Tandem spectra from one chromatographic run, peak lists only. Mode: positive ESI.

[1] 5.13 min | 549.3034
#m/z	Height
379.1712	1.00
380.1667	0.19
531.9630	0.15
433.0981	0.10
104.9927	0.09
233.2062	0.09
287.1758	0.09
305.1421	0.09
233.1170	0.08
135.1186	0.08
226.0777	0.07
465.2318	0.07
547.2969	0.06
381.1799	0.05

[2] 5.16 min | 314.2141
#m/z	Height
314.2174	1.00
175.0646	0.80
188.0713	0.59
146.0624	0.41
312.2075	0.37
159.0679	0.22
186.0632	0.19
227.0993	0.16
176.0696	0.14
147.0703	0.12
158.0643	0.12
187.0604	0.11
296.2035	0.11
153.0210	0.11
174.0669	0.11
213.0742	0.11
167.0701	0.09
200.0697	0.09
73.0614	0.09
263.1164	0.09
106.0667	0.09
185.0788	0.08

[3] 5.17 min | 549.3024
#m/z	Height
379.1723	1.00
380.1702	0.28
233.1142	0.25
127.0266	0.10
158.9999	0.10
104.9863	0.10
407.3288	0.09
137.0222	0.06
420.1828	0.06

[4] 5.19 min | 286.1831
#m/z	Height
286.1847	1.00
186.0549	0.66
175.0647	0.53
188.0736	0.24
189.0781	0.22
146.0627	0.10
200.0774	0.08
158.0608	0.08
187.0527	0.07
147.0683	0.06
119.0799	0.06
193.8568	0.06
205.0820	0.06
241.1775	0.05
185.0833	0.05
202.0847	0.05
162.0525	0.05
184.0701	0.05
159.0721	0.04
174.0612	0.04
130.0690	0.04
176.0702	0.04

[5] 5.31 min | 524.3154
#m/z	Height
357.1896	1.00
211.1301	0.73
381.2620	0.58
171.1357	0.13
153.1272	0.09
358.1864	0.09
382.2537	0.08
187.0597	0.07
212.1346	0.06
135.1166	0.04
169.0466	0.04
179.8654	0.04
201.0309	0.04
263.1268	0.04
397.2335	0.04
245.0237	0.03
331.1454	0.03
183.0941	0.03
363.2831	0.03
305.1319	0.03
185.0486	0.03
229.1454	0.03

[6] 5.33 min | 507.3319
#m/z	Height
153.1276	1.00
507.3273	0.65
135.1181	0.65
171.1367	0.53
111.1171	0.18
282.2708	0.10
154.1308	0.10
125.1440	0.09
97.0625	0.08
136.1169	0.07
244.1262	0.07
158.9674	0.06
96.0916	0.05
143.1095	0.05
421.2241	0.04
154.0395	0.04

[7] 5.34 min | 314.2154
#m/z	Height
314.2184	1.00
175.0630	0.54
188.0726	0.44
186.0553	0.37
146.0603	0.21
185.0817	0.21
147.0635	0.16
189.0607	0.15
172.0780	0.14
312.2288	0.14
249.1616	0.12
244.1297	0.12
245.1039	0.12
227.0945	0.11
170.0988	0.10
215.1337	0.10
160.0805	0.09
190.0854	0.09
228.1042	0.09
184.0699	0.09
263.1301	0.08
158.0605	0.08

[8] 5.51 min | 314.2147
#m/z	Height
314.2157	1.00
188.0719	0.18
186.0634	0.17
175.0568	0.16
226.0864	0.10
202.0799	0.10
169.0474	0.09
160.0699	0.08
203.0506	0.08
146.0599	0.07
147.0718	0.07
184.0694	0.07
272.1984	0.06
296.3420	0.06
189.0757	0.06
297.3304	0.06
176.0610	0.05
312.2051	0.04

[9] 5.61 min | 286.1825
#m/z	Height
175.0609	1.00
286.1855	0.70
186.0525	0.49
162.0607	0.24
189.0853	0.23
202.0838	0.22
159.0607	0.18
146.0627	0.18
158.0670	0.15
187.0551	0.15
284.1594	0.12
117.0645	0.12
240.2381	0.12
230.1333	0.11
114.0565	0.11
188.0747	0.10
283.1288	0.10
172.0700	0.10
176.0770	0.10
200.0700	0.10
192.0772	0.09
147.0691	0.09

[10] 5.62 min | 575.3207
#m/z	Height
379.1757	1.00
380.1737	0.21
407.2147	0.11
220.0706	0.08
233.1111	0.07
405.2010	0.07
276.0200	0.07
243.1317	0.06
261.1661	0.06
262.1456	0.06
272.1891	0.06
311.2973	0.05
135.0002	0.05
288.2032	0.05

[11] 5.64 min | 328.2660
#m/z	Height
328.2642	1.00
326.2439	0.25
159.0682	0.25
184.0751	0.11
186.0904	0.09
172.0733	0.07
214.1251	0.05
185.0880	0.04
273.1337	0.03
173.0903	0.03
132.0464	0.03
195.1011	0.03
175.0592	0.03
170.1020	0.03
326.3608	0.03
161.0719	0.02
217.1203	0.02
242.1545	0.02
198.0951	0.02
180.0790	0.02
285.2128	0.02
312.2308	0.02

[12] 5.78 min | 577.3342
#m/z	Height
379.1727	1.00
407.1981	0.53
104.9947	0.15
380.1768	0.12
261.1422	0.07
247.0633	0.06
393.1910	0.06
547.7357	0.06
307.0379	0.06
451.2458	0.06
149.0258	0.05
354.2880	0.05
381.1630	0.05
432.2495	0.04
408.1882	0.04

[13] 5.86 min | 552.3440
#m/z	Height
409.2895	1.00
211.1355	1.00
357.1964	0.65
169.0564	0.27
101.0657	0.20
546.0070	0.19
187.0717	0.18
439.2488	0.18
355.1647	0.16
385.2314	0.15
160.9994	0.14
181.1637	0.14
270.1841	0.13
386.2202	0.12
131.0086	0.12
239.1700	0.12
262.9305	0.12
283.2682	0.12
424.8471	0.11
171.1438	0.11
133.9801	0.11
409.7043	0.10

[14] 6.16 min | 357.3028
#m/z	Height
159.0695	1.00
213.0160	0.87
173.0823	0.68
186.0950	0.66
214.1525	0.66
172.0775	0.50
354.2918	0.37

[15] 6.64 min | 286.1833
#m/z	Height
286.1845	1.00
186.0574	0.61
175.0596	0.27
147.0686	0.25
187.0576	0.24
146.0628	0.17
189.0769	0.16
188.0738	0.15
162.0448	0.14
199.0481	0.14
208.0049	0.12
174.0556	0.11
200.0656	0.07
284.2030	0.07
284.3319	0.07

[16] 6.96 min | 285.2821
#m/z	Height
186.0530	1.00
175.0610	0.32
202.0870	0.17
187.0552	0.14
188.0742	0.12
184.0783	0.11
174.0483	0.11
197.0734	0.09
199.0560	0.08
173.0910	0.08
201.0756	0.07
200.0825	0.06
147.0768	0.06
176.0640	0.06
198.1038	0.06
189.0759	0.05
146.0649	0.05

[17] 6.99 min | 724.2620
#m/z	Height
683.2335	1.00
685.2295	0.31
684.2366	0.27
667.1999	0.14
686.2294	0.08
333.0289	0.06
359.0510	0.05
627.1672	0.05
399.0748	0.05
415.1076	0.05
629.1665	0.05
669.1992	0.05
493.1552	0.04
349.0653	0.04
433.1161	0.04
668.2104	0.04
279.1225	0.03
721.3551	0.03
401.0750	0.02
417.1084	0.02
223.0503	0.02
361.0478	0.02

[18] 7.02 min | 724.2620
#m/z	Height
683.2325	1.00
685.2281	0.37
684.2323	0.25
686.2324	0.14
667.1985	0.13
721.3582	0.08
359.0480	0.07
333.0226	0.07
415.1075	0.06
722.3618	0.06
549.2210	0.04
627.1810	0.04
241.1985	0.04
668.1983	0.04
669.1946	0.03
701.2523	0.03
361.0437	0.03
399.0847	0.03
334.0528	0.03
417.0946	0.03
670.1939	0.03
416.1040	0.03

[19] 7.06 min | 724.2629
#m/z	Height
683.2326	1.00
685.2288	0.48
684.2316	0.38
667.2029	0.20
686.2251	0.10
415.1098	0.10
669.1982	0.10
627.1704	0.06
668.2011	0.06
399.0858	0.05
359.0547	0.05
333.0363	0.04
417.0948	0.04
381.0611	0.04
435.1189	0.03
626.4752	0.03
349.0635	0.03
670.1894	0.03
687.2111	0.02
335.1717	0.02
405.1079	0.02
437.0957	0.02

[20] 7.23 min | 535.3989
#m/z	Height
535.3918	1.00
223.1289	0.32
314.2837	0.17
313.2746	0.11
280.1523	0.09
369.2107	0.08
257.1733	0.08
279.1523	0.07
224.1357	0.07
158.9672	0.07
440.6512	0.07
532.4035	0.06
226.9597	0.06
260.1669	0.06
302.1756	0.06
437.1791	0.06
258.1966	0.05

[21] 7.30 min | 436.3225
#m/z	Height
436.3211	1.00
380.2826	0.11
304.1738	0.08
420.3531	0.07
421.2982	0.05
136.1131	0.05
351.2398	0.04
433.3496	0.04
422.2881	0.04

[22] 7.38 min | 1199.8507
#m/z	Height
537.3935	1.00
538.3959	0.27
685.4325	0.16
539.3940	0.07
686.4333	0.07
687.4396	0.01

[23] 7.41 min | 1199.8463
#m/z	Height
537.3922	1.00
538.3945	0.26
685.4307	0.16
539.3897	0.07
686.4350	0.05
540.3910	0.01
687.4365	0.01

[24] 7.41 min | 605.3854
#m/z	Height
537.3903	1.00
538.3873	0.19
539.3871	0.11
576.1205	0.09
432.3516	0.08
540.3653	0.06
495.8529	0.05
603.4254	0.05

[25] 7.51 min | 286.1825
#m/z	Height
175.0632	1.00
286.1798	0.93
186.0533	0.68
188.0700	0.32
200.0690	0.26
187.0579	0.21
174.0567	0.18
206.1306	0.17
146.0664	0.16
224.1049	0.16
176.0636	0.15
147.0696	0.14
192.0659	0.14
158.0576	0.14
225.1080	0.13
148.1849	0.12

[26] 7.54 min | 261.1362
#m/z	Height
175.0611	1.00
147.0690	0.34
188.0679	0.28
119.0711	0.17
146.0611	0.17
148.0726	0.15
186.0529	0.14
233.1344	0.14
172.0838	0.11
200.0979	0.10
217.0702	0.10
259.1363	0.09
159.0695	0.08
177.0695	0.08
142.0646	0.07
189.0821	0.07

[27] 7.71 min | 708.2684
#m/z	Height
667.2380	1.00
669.2339	0.59
668.2422	0.37
651.2039	0.27
670.2333	0.11
433.1164	0.11
317.0378	0.10
667.7343	0.08
333.0579	0.08
319.0249	0.07
383.0800	0.07
445.0368	0.07
299.0274	0.07
652.2097	0.06
668.7341	0.06
653.1973	0.06
685.2455	0.06
595.1456	0.05
335.0607	0.05
336.0733	0.05
671.2218	0.05
301.0255	0.04

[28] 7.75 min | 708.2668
#m/z	Height
667.2372	1.00
669.2300	0.44
651.2053	0.22
653.2014	0.21
668.2440	0.18
433.1190	0.16
383.0789	0.16
299.0300	0.11
317.0311	0.08
595.1496	0.08
461.0627	0.08
301.0354	0.07
318.0455	0.07
335.0555	0.07
672.2110	0.07
446.0504	0.07
226.9536	0.06
685.2527	0.06
333.0508	0.06
482.9256	0.06
686.2515	0.06
435.1156	0.06

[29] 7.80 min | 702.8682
#m/z	Height
226.9529	1.00
158.9641	0.27
362.9291	0.13
645.3419	0.09
232.9044	0.08
90.9756	0.08
430.9250	0.07
162.9380	0.07
233.2645	0.07
294.9335	0.07
378.9384	0.05
629.3033	0.05
699.9909	0.05
359.1516	0.05
700.3958	0.05
589.2830	0.04

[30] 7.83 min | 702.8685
#m/z	Height
226.9525	1.00
158.9693	0.29
362.9322	0.20
174.0067	0.08
315.9138	0.07
129.9890	0.06
175.1268	0.06
599.3977	0.06
90.9756	0.06
363.9272	0.06
242.2080	0.05
294.9511	0.05
597.4953	0.05
431.9314	0.05
632.6822	0.04

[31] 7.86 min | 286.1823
#m/z	Height
186.0579	1.00
175.0638	0.94
146.0590	0.30
188.0680	0.27
174.0523	0.27
218.1085	0.21
105.0256	0.20
147.0814	0.19
94.0720	0.17
159.0689	0.17
202.0812	0.15
212.0788	0.14
162.0610	0.14
176.0733	0.14
284.3318	0.14
187.0488	0.12
200.0750	0.12
183.0860	0.11

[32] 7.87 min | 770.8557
#m/z	Height
226.9526	1.00
158.9666	0.34
362.9334	0.11
430.9178	0.10
292.9629	0.07
362.7496	0.07
289.9051	0.07
331.3253	0.06
634.9146	0.06
609.2401	0.06
482.7880	0.06
150.9779	0.05
591.1878	0.05
428.9438	0.05
566.8776	0.05
633.5180	0.05

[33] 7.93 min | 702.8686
#m/z	Height
226.9517	1.00
158.9635	0.12
430.9165	0.10
366.9368	0.08
362.9184	0.08
294.9394	0.07
270.9701	0.06
437.1933	0.05

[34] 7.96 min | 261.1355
#m/z	Height
175.0628	1.00
176.0610	0.40
147.0646	0.28
188.0717	0.21
159.0713	0.13
146.0598	0.13
162.0598	0.10

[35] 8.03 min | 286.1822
#m/z	Height
286.1842	1.00
186.0535	0.51
175.0645	0.31
176.0666	0.17
185.0837	0.15
146.0564	0.14
185.1617	0.11
189.0767	0.11
174.0575	0.09
188.0701	0.09
131.0526	0.09
159.0724	0.09
160.0386	0.08
175.8450	0.08
202.0858	0.06

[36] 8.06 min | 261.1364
#m/z	Height
175.0648	1.00
147.0712	0.50
261.1341	0.30
162.0522	0.23
200.0918	0.12
188.0695	0.12
202.0894	0.12
160.0784	0.11
218.1076	0.10

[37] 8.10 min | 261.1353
#m/z	Height
175.0591	1.00
147.0632	0.80
188.0763	0.79
146.0638	0.68
258.1555	0.35
232.1069	0.33
158.0923	0.29
234.1117	0.29
176.0724	0.23
177.0888	0.23

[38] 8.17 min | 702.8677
#m/z	Height
226.9512	1.00
362.9304	0.20
158.9674	0.18
645.3865	0.13
354.3356	0.08
430.9162	0.08
648.3618	0.07
294.9373	0.06
90.9755	0.06
594.4446	0.06
234.1218	0.06
246.1621	0.05
233.0405	0.05
228.9522	0.05
319.0026	0.05
173.7963	0.05

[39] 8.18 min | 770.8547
#m/z	Height
226.9524	1.00
362.9259	0.29
158.9657	0.21
294.9472	0.11
430.9072	0.09
566.9057	0.08
239.0830	0.07
417.9764	0.06
432.1297	0.06
230.9530	0.05
363.9389	0.05
295.9425	0.05
218.9180	0.04

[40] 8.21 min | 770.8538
#m/z	Height
226.9518	1.00
90.9769	0.33
362.9277	0.27
158.9632	0.15
431.9181	0.13
581.3392	0.07
498.8994	0.07
430.9099	0.07
206.1971	0.06
228.9765	0.05
159.9657	0.04
230.1113	0.04
728.4727	0.04

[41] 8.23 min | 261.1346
#m/z	Height
175.0639	1.00
188.0690	0.33
177.0731	0.17
200.1109	0.17
145.0536	0.16
231.1578	0.14
236.1170	0.10
146.1920	0.10

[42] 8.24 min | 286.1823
#m/z	Height
186.0600	1.00
175.0639	0.70
146.0610	0.31
189.0747	0.23
154.0719	0.20
162.0450	0.20
106.0604	0.19
118.0670	0.18
158.0854	0.18
188.0751	0.17
147.0642	0.15
200.0839	0.13
201.0847	0.13
187.0682	0.10

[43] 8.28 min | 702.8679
#m/z	Height
226.9516	1.00
158.9604	0.19
430.9080	0.14
362.9218	0.13
90.9809	0.09
428.9039	0.07
284.1919	0.07
700.6000	0.06
198.9669	0.05

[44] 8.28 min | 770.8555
#m/z	Height
226.9532	1.00
362.9227	0.37
431.9084	0.15
294.9450	0.15
285.1168	0.14
498.9148	0.12
158.9626	0.11
202.7612	0.11
90.9622	0.08
227.9605	0.07
504.8840	0.07
430.9189	0.07
300.9261	0.06
234.2006	0.05
322.3138	0.05
429.0095	0.05
683.3796	0.05

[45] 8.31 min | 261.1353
#m/z	Height
175.0627	1.00
147.0698	0.45
176.0643	0.14
146.0603	0.12
184.1045	0.11
188.0761	0.09

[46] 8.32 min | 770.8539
#m/z	Height
226.9521	1.00
158.9639	0.18
362.9272	0.17
430.9197	0.12
255.0214	0.08
433.3366	0.06
375.2991	0.06
298.9052	0.05
610.8281	0.05
434.9037	0.05
90.9755	0.04
230.9241	0.04
294.9400	0.04
502.8795	0.04

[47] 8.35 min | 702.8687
#m/z	Height
226.9543	1.00
158.9650	0.38
362.9234	0.18
90.9792	0.13
227.9568	0.11
294.9308	0.08
407.2816	0.07
430.9150	0.05
435.1963	0.05
631.5280	0.05
566.8909	0.05

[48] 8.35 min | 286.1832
#m/z	Height
286.1843	1.00
186.0630	0.36
143.0790	0.19
175.0709	0.15
176.0775	0.13
202.0715	0.13
184.0786	0.12
212.1060	0.12
188.0679	0.11
270.1313	0.11
200.0829	0.11
146.0558	0.08

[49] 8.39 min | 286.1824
#m/z	Height
186.0643	1.00
159.0713	0.73
174.0563	0.67
184.0746	0.67
189.1017	0.62
200.0724	0.62
187.0561	0.60
214.0870	0.58
147.0742	0.56
176.0636	0.52
201.0751	0.50
146.0597	0.48
175.0661	0.46
230.1199	0.44
92.0606	0.42
203.0867	0.40

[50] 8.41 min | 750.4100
#m/z	Height
709.3832	1.00
710.3806	0.37
711.3824	0.36
712.3787	0.13
693.3589	0.12
695.3502	0.09
694.3593	0.06
468.7435	0.06
653.3303	0.05
274.9400	0.04
631.4406	0.04
315.0528	0.04
696.3604	0.04
729.7281	0.04
331.1498	0.04
216.9230	0.04
227.9597	0.04
338.0993	0.03
519.9458	0.03
265.0738	0.03
706.5997	0.03
209.1362	0.03

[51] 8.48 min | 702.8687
#m/z	Height
226.9543	1.00
158.9644	0.19
362.9294	0.16
430.9153	0.10
434.4259	0.05
90.9789	0.05
294.9470	0.04
108.8483	0.04
172.9657	0.04
297.9805	0.03
228.9526	0.03
173.0831	0.03
227.9570	0.03
433.9079	0.03
295.9484	0.02
258.1564	0.02
566.8460	0.02
364.9305	0.02
242.9230	0.02

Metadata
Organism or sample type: Pseudomonas aeruginosa
Instrument: microTOF LC
Preparation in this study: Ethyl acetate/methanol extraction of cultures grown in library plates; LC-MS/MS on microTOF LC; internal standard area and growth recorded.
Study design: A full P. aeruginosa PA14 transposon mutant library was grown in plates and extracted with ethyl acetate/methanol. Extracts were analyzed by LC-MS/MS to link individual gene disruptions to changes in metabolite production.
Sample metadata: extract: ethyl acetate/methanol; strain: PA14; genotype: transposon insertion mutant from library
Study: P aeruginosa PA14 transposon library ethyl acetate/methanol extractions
